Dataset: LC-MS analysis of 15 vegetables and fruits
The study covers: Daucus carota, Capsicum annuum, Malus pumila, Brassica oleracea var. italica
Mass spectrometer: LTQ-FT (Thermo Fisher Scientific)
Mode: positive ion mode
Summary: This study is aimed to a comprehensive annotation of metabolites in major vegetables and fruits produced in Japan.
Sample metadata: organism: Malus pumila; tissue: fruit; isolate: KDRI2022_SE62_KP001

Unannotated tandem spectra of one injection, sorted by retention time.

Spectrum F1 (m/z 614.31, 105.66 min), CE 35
- 307.31 : 23
- 350.24 : 45
- 366.63 : 33
- 424.86 : 22
- 468.17 : 27
- 477.77 : 69
- 523.85 : 41
- 541.23 : 57
- 555.97 : 31
- 562.80 : 25
- 568.10 : 42
- 573.02 : 30
- 585.62 : 31
- 586.58 : 100
- 596.49 : 99
- 597.53 : 36
- 600.17 : 56
- 605.10 : 53

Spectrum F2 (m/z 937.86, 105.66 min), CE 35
- 417.40 : 53
- 431.08 : 18
- 677.98 : 88
- 755.14 : 57
- 756.07 : 19
- 875.65 : 100
- 911.89 : 40
- 922.23 : 46

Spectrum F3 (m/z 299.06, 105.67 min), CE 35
- 185.30 : 10
- 209.82 : 5
- 253.01 : 13
- 270.05 : 7
- 270.86 : 12
- 276.28 : 20
- 278.42 : 20
- 280.99 : 100
- 281.89 : 5
- 283.49 : 7
- 284.85 : 5
- 285.88 : 10
- 286.72 : 8
- 288.41 : 9
- 289.62 : 30
- 290.46 : 16
- 294.41 : 7
- 299.28 : 14

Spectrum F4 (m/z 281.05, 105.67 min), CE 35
- 249.05 : 8
- 262.91 : 8
- 265.05 : 100
- 266.00 : 6
- 266.97 : 2
- 271.59 : 3

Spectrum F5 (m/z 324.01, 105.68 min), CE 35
- 233.96 : 5
- 268.26 : 100
- 288.05 : 6
- 305.93 : 7

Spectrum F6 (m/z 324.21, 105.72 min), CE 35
- 212.10 : 3
- 234.01 : 7
- 268.18 : 100
- 287.97 : 8
- 305.89 : 9
- 306.87 : 6
- 315.14 : 3
- 323.85 : 2

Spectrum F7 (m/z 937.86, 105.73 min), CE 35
- 417.09 : 100
- 685.26 : 8
- 863.06 : 60

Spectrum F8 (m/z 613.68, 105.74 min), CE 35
- 523.05 : 6
- 523.66 : 62
- 531.06 : 9
- 539.87 : 66
- 550.62 : 32
- 552.35 : 21
- 565.31 : 11
- 591.77 : 12
- 595.35 : 67
- 596.40 : 18
- 599.08 : 23
- 600.66 : 71
- 604.25 : 100
- 605.48 : 75
- 610.60 : 45
- 611.57 : 59
- 613.97 : 14

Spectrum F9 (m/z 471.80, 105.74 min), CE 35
- 191.10 : 16
- 323.14 : 19
- 329.31 : 31
- 381.79 : 15
- 399.71 : 46
- 411.27 : 17
- 412.34 : 18
- 416.29 : 20
- 416.95 : 24
- 427.29 : 20
- 435.83 : 37
- 444.34 : 27
- 451.67 : 25
- 453.32 : 100
- 454.35 : 65
- 458.12 : 35
- 460.12 : 37
- 465.24 : 22

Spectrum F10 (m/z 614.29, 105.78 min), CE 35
- 306.54 : 26
- 307.49 : 14
- 325.68 : 14
- 479.83 : 22
- 523.79 : 34
- 539.79 : 35
- 555.72 : 18
- 568.03 : 14
- 585.02 : 22
- 586.14 : 44
- 587.83 : 28
- 590.44 : 16
- 593.37 : 58
- 595.34 : 69
- 596.80 : 71
- 597.68 : 27
- 600.07 : 100
- 607.28 : 72

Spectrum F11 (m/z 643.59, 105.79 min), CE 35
- 494.67 : 9
- 522.73 : 6
- 553.67 : 23
- 563.52 : 6
- 585.81 : 24
- 597.91 : 38
- 603.48 : 17
- 606.25 : 70
- 608.72 : 25
- 616.66 : 38
- 618.45 : 7
- 621.79 : 74
- 625.40 : 13
- 628.48 : 49
- 634.36 : 100

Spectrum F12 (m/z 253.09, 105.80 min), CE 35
- 151.04 : 22
- 173.90 : 5
- 182.00 : 6
- 192.92 : 7
- 197.04 : 8
- 205.28 : 7
- 207.03 : 12
- 208.98 : 9
- 210.19 : 6
- 211.63 : 9
- 225.07 : 25
- 226.02 : 8
- 234.87 : 100
- 236.19 : 9
- 238.27 : 16
- 239.79 : 6
- 244.42 : 20
- 252.87 : 41

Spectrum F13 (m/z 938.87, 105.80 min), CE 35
- 417.38 : 8
- 431.08 : 37
- 838.06 : 37
- 850.50 : 58
- 866.12 : 33
- 918.65 : 100
- 920.64 : 24

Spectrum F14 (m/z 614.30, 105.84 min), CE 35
- 522.73 : 14
- 523.68 : 29
- 528.69 : 13
- 539.59 : 7
- 541.88 : 6
- 552.68 : 7
- 569.84 : 10
- 578.00 : 4
- 583.28 : 100
- 585.54 : 15
- 587.90 : 5
- 593.41 : 8
- 595.62 : 19
- 596.59 : 8
- 598.69 : 36
- 599.95 : 14
- 605.57 : 25

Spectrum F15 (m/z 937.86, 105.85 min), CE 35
- 434.62 : 35
- 435.26 : 100
- 447.07 : 27
- 615.88 : 69
- 789.67 : 63
- 865.72 : 11
- 919.42 : 46

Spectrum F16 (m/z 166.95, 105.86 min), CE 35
- 148.84 : 100
- 150.82 : 17
- 166.87 : 15

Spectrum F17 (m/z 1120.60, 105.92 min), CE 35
- 777.73 : 70
- 845.65 : 57
- 990.07 : 52
- 991.14 : 16
- 1027.93 : 64
- 1114.03 : 100

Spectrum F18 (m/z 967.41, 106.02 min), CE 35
- 686.45 : 100
- 816.94 : 75
- 887.88 : 79

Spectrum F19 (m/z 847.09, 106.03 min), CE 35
- 520.94 : 29
- 539.22 : 23
- 755.12 : 15
- 756.47 : 44
- 773.84 : 79
- 801.64 : 38
- 811.06 : 96
- 817.38 : 100
- 828.42 : 29

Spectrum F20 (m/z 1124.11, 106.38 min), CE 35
- 441.95 : 7
- 791.42 : 67
- 881.95 : 29
- 891.10 : 38
- 1033.34 : 22
- 1034.38 : 34
- 1057.82 : 56
- 1077.48 : 8
- 1105.28 : 100

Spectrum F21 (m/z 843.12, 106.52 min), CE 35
- 723.18 : 81
- 739.25 : 71
- 741.52 : 27
- 763.51 : 61
- 766.62 : 27
- 768.98 : 81
- 784.96 : 22
- 786.32 : 41
- 798.42 : 35
- 799.65 : 100
- 802.25 : 47
- 814.37 : 20
- 819.84 : 32
- 834.15 : 16

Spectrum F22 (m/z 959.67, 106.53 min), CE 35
- 810.91 : 19
- 869.52 : 17
- 870.17 : 33
- 916.72 : 27
- 942.44 : 30
- 944.59 : 100

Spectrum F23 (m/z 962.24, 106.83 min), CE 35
- 846.34 : 6
- 856.69 : 12
- 870.55 : 8
- 872.83 : 4
- 946.58 : 22
- 954.12 : 100
